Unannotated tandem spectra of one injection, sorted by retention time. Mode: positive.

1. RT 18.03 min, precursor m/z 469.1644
{"moz": [80.9482,80.9822,94.9006,96.9205,107.0444,129.9852,253.1375,254.0753,254.1268,266.1490,305.1389,306.8241,310.0074,321.8167,346.0327,353.1942,354.8166,369.2652,393.4807,397.1620,411.8151,421.1424,428.4296,435.1671,437.1631,437.2326,437.2548,469.1617],
 "abundance": [435,22,27,111,100,44,81,178,22,116,183,166,140,20,86,90,189,263,59,276,144,72,32,115,204,24,28,999]}

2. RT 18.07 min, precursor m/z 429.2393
{"moz": [82.9432,90.9759,90.9950,98.9224,114.0905,114.1169,119.0843,123.0381,133.0842,135.0793,158.9625,159.0228,159.9303,211.0916,226.0420,226.9491,235.0919,244.9950,271.8173,310.8235,312.8563,371.2031,375.2123,383.0480,399.6811,406.1256,420.8842,424.6501],
 "abundance": [465,999,132,847,763,80,313,125,464,592,616,235,127,405,210,793,555,471,107,524,326,201,90,705,194,151,229,136]}

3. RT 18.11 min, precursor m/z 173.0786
{"moz": [73.9440,129.0685,133.9314,146.0850,158.8278,158.8495],
 "abundance": [753,182,403,999,506,51]}

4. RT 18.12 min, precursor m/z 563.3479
{"moz": [62.9815,80.9466,145.1202,216.9179,226.9510,264.1650,288.9276,293.0735,312.1189,342.9754,359.8908,364.2051,404.8464,420.1505,441.0061,449.7921,471.0671,472.2430,479.1846,507.2480,531.2798,531.3619,531.4035,546.3351,560.4052,563.3451],
 "abundance": [82,115,48,114,220,76,97,19,26,70,35,22,36,32,92,31,27,37,18,38,49,43,20,41,27,999]}

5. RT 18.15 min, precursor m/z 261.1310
{"moz": [71.9399,82.9806,83.0058,83.0305,88.0751,114.0898,120.0983,122.1019,157.9495,157.9992,204.9312,222.1219,235.0572,261.1306],
 "abundance": [54,112,14,8,45,77,19,43,111,5,18,71,29,999]}

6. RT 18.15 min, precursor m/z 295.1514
{"moz": [81.0013,90.9772,133.0653,133.1068,135.1152,139.0744,139.9760,185.0063,185.0306,187.9946,193.0853,239.0878,239.1368,250.8431,251.8966,260.1600,266.1416,279.1877,295.1516],
 "abundance": [326,871,957,79,431,293,111,281,51,97,242,480,33,76,69,412,462,703,999]}

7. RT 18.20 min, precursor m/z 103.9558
{"moz": [60.0808,60.1133,60.3584,77.0366,79.0563,84.5692],
 "abundance": [999,54,40,957,302,98]}

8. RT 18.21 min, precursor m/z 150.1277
{"moz": [66.0191,66.0513,66.0745,67.0543,79.0556,79.0940,88.0119,98.9589,121.0879,131.0828,134.0947,134.1612,135.1036,136.1064,136.1390,150.1252],
 "abundance": [640,26,21,83,959,30,443,363,640,231,999,43,379,468,42,724]}

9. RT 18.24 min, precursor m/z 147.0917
{"moz": [64.9263,65.0361,80.0501,93.0326,93.0756,104.0468,110.9751,121.0255,131.0735,131.1046,134.0951,145.0753,145.1279,147.0899],
 "abundance": [215,149,27,845,33,318,166,208,416,27,757,340,22,999]}

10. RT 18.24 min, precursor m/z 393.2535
{"moz": [96.9212,97.0636,106.0369,137.0601,151.0292,214.9187,231.0910,248.2012,249.1763,252.0466,257.0252,292.9894,301.1760,308.9504,318.9589,320.2004,343.2155,359.1753,361.2330,361.9280,362.1707,362.2347,363.2149,363.2443,363.9754,375.2098,377.2170,393.2530],
 "abundance": [341,217,200,109,87,195,331,343,98,150,328,138,340,78,302,114,168,197,999,100,84,325,160,428,75,203,274,768]}

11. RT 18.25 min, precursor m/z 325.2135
{"moz": [80.9485,81.0715,84.0802,91.0526,91.0815,93.0688,94.0234,101.0587,111.0797,117.0739,202.0627,211.0944,211.1737,234.8704,251.1214,254.2473,254.3220,255.1650,322.9868],
 "abundance": [275,341,766,999,80,338,282,456,27,142,104,302,26,200,457,335,85,108,120]}

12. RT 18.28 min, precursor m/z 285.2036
{"moz": [70.0638,88.0742,88.1189,94.0380,106.0896,174.8571,181.8679,192.1248,201.0521,201.0938,201.1142,201.1340,226.2161,226.2352,226.7769,226.7964,226.9855,240.9153,268.2629,285.2036],
 "abundance": [79,118,7,132,105,37,7,12,183,23,11,19,113,59,24,7,53,29,90,999]}

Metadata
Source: Homo sapiens
MS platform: 6540 Q-TOF LC/MS
Preparation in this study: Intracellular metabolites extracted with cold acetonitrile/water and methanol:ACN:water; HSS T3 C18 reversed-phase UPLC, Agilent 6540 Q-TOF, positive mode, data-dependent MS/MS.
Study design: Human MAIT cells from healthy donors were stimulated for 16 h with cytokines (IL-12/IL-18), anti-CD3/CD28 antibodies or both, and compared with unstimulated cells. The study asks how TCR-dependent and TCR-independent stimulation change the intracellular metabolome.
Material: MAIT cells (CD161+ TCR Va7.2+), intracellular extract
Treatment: IL-12/IL-18 cytokines
Time: 16 h
Dataset: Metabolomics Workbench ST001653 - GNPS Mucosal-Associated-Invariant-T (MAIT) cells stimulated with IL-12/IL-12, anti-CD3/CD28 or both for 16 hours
